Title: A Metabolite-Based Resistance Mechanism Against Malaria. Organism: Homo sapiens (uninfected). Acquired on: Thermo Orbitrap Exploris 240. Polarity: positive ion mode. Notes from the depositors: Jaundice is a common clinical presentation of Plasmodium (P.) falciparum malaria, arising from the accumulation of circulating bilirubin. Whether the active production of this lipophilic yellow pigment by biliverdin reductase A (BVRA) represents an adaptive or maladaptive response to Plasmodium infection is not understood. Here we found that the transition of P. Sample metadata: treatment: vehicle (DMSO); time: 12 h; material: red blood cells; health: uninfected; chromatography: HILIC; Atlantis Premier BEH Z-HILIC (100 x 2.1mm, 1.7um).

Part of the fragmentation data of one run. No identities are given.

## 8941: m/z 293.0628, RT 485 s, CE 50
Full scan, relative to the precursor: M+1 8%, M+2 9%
strong (>30%): 75.7066 94.6804 67.5922 67.0487 79.0548

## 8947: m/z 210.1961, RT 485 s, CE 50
strong (>30%): 139.1233 92.7028 52.5858

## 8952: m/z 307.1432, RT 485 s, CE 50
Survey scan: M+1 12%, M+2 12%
strong (>30%): 261.1376 187.0533 185.0383
medium (5-30%): 111.0559

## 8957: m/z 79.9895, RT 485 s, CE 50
strong (>30%): 59.5444 56.9241 59.8631 53.6950

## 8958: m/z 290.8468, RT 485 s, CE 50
strong (>30%): 119.0443 95.0109 109.0940 75.7795 79.6358

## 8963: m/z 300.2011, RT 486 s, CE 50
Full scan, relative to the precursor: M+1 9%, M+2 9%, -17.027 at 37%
strong (>30%): 60.6191 81.6338 61.3995 66.5753

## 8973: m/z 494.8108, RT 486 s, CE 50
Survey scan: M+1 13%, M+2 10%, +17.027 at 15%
strong (>30%): 57.8916 98.4483 61.2592

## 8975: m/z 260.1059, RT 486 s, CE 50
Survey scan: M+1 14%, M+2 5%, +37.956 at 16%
strong (>30%): 201.0926
medium (5-30%): 142.0203 60.0807 101.9206

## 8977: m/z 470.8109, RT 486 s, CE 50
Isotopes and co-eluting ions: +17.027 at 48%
strong (>30%): 409.3875 141.7424 281.4162 199.7211 83.7325 122.8542 331.6588

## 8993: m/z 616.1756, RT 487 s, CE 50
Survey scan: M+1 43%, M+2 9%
strong (>30%): 616.1776 498.1488 557.1567 497.1400
medium (5-30%): 483.1280 428.0905 269.1718

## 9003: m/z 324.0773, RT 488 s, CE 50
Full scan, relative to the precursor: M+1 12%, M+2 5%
strong (>30%): 222.0472 91.6462 211.9813 80.2887 117.8294
medium (5-30%): 96.9056 67.5563 115.2517 162.4465 68.3646 77.7152 68.5857 102.2511

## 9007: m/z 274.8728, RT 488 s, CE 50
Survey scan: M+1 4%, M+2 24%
strong (>30%): 91.7383 103.8610 80.7105 103.8693 211.9777 111.3851 82.5910 112.2096

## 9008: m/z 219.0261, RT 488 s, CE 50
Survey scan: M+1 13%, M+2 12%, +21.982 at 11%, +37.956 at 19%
strong (>30%): 91.0567 156.1097 93.7342 167.9614

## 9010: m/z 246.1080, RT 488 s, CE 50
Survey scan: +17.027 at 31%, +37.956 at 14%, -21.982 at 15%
strong (>30%): 87.9132 54.0905 124.4150 108.1362 58.0654 61.4245 82.7039 73.7551

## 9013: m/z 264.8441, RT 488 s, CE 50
strong (>30%): 112.8957 97.2714 82.3646 209.3100 62.6776 51.7776

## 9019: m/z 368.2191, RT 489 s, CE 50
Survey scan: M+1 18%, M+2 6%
strong (>30%): 76.7130 57.9191 246.0257 360.5220 114.8830

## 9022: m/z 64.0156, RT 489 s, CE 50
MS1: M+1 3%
strong (>30%): 53.7269 53.0521 44.0894 60.8480

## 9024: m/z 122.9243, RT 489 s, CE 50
strong (>30%): 76.0942 80.0496
medium (5-30%): 72.0781

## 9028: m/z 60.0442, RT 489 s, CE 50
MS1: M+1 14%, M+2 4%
strong (>30%): 60.0443 43.0178
weak (<5%): 42.0338 52.7314

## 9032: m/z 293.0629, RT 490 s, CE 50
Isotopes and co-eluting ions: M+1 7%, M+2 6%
strong (>30%): 218.7010 51.7264 79.5584 183.8565 86.1482 56.4331 261.6276 69.0407

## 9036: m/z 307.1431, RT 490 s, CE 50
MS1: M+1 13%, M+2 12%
strong (>30%): 261.1383 187.0542 185.0396 259.1202
medium (5-30%): 106.9900 114.0786 84.0970 67.0270

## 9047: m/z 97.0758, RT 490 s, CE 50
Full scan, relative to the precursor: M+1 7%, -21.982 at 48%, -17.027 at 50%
strong (>30%): 97.0761
medium (5-30%): 73.8775

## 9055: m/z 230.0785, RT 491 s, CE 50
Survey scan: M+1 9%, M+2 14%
strong (>30%): 93.3327

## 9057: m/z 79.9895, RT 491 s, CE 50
strong (>30%): 40.1756

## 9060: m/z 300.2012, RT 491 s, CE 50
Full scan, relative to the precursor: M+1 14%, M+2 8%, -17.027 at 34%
strong (>30%): 67.6437 175.2141

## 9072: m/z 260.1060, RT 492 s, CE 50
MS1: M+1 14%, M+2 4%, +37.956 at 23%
strong (>30%): 201.0928 142.0201
medium (5-30%): 60.0808 135.1510 60.9644

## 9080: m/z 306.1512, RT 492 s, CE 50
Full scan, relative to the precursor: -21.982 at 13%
strong (>30%): 260.1449 56.6412 66.7158 58.0589

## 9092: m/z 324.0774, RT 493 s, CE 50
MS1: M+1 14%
strong (>30%): 222.0475 166.0331 61.4388 78.2152 50.3902

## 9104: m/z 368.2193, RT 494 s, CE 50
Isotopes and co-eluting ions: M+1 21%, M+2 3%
strong (>30%): 255.0084 64.9411 132.0424 243.0123 165.1180 105.0855 303.7148 162.8590 119.1442 205.0791 81.0270 290.6936 365.8060 78.9139 150.1024 112.1410 266.1381 171.0291 66.0422 316.2133 168.0800 208.0357 66.8915 196.8727 365.8869 342.7148 140.0793 67.9782

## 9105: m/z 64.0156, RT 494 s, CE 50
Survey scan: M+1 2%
strong (>30%): 51.6379 61.2349 41.0215

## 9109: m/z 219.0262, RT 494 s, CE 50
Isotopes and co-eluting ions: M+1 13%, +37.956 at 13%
strong (>30%): 52.6339 210.8574 164.7738 80.4919 90.1695 215.5940

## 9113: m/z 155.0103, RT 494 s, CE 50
strong (>30%): 133.1970 122.6984 101.7143 91.6248

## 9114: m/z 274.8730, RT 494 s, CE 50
strong (>30%): 111.2257 94.4023 97.0418 94.1980 50.4483 54.6997 96.9063

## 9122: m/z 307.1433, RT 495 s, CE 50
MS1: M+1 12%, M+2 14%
strong (>30%): 261.1383 187.0535 259.1229 185.0381
medium (5-30%): 207.0979

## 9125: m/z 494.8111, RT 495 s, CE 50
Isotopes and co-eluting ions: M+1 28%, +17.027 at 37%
strong (>30%): 78.5382 162.1889 76.4307 64.1954

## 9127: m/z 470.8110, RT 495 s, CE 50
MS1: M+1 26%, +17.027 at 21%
strong (>30%): 133.4850 308.8062 130.5001 52.6273

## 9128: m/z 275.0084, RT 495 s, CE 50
strong (>30%): 56.8908 86.7358 135.1118 58.6681

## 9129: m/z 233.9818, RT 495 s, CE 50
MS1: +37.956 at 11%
strong (>30%): 124.7094 122.5446 88.8100

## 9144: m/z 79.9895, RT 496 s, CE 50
strong (>30%): 64.3987 48.7809 40.4953 44.2865

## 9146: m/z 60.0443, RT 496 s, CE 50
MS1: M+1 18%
strong (>30%): 60.0444 43.0178
weak (<5%): 42.0339

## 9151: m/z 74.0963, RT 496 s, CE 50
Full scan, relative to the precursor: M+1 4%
strong (>30%): 74.0964
medium (5-30%): 46.0651

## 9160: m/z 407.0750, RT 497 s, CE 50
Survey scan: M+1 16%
strong (>30%): 217.2368 76.5760 222.2617 241.9189

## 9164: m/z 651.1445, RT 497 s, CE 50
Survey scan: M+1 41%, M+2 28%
strong (>30%): 615.1678 557.1629 497.1417 498.1501 483.1258 482.1188
medium (5-30%): 542.1404 541.1307 651.1445 592.1323 616.1750 556.1547 481.1093 496.1366 600.1461 468.1018 555.1498 467.0980
weak (<5%): 495.1275 498.2371 541.0339

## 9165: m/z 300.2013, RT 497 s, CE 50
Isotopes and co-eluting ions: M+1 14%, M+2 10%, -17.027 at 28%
strong (>30%): 241.0919 171.4353 67.7621 212.7752 81.9000

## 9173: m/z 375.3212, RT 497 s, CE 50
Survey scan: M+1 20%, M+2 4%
strong (>30%): 282.0284 85.2871 83.1835 56.1574 67.4372

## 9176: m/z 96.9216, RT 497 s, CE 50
strong (>30%): 94.6263 62.9952 80.6730 76.1316 74.4990 52.1422

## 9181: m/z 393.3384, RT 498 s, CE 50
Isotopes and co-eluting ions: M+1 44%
strong (>30%): 322.2530
medium (5-30%): 162.5412 64.1117 217.2986 58.8825 100.2181 75.9349

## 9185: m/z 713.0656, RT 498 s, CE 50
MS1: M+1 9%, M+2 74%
strong (>30%): 284.8376 228.4239 213.8303

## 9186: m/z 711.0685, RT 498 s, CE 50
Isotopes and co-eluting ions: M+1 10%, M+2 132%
strong (>30%): 315.3943 130.8276 95.5354 473.5668 93.4734

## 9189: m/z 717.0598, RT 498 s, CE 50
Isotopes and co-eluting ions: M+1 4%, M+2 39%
strong (>30%): 228.4214 91.0339 94.3801 185.5546 144.5750 175.5508 108.2879 245.1162 94.3155 208.2928

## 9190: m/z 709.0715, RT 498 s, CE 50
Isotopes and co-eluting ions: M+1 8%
strong (>30%): 463.3028 172.7772 78.6739 132.9789 291.2610
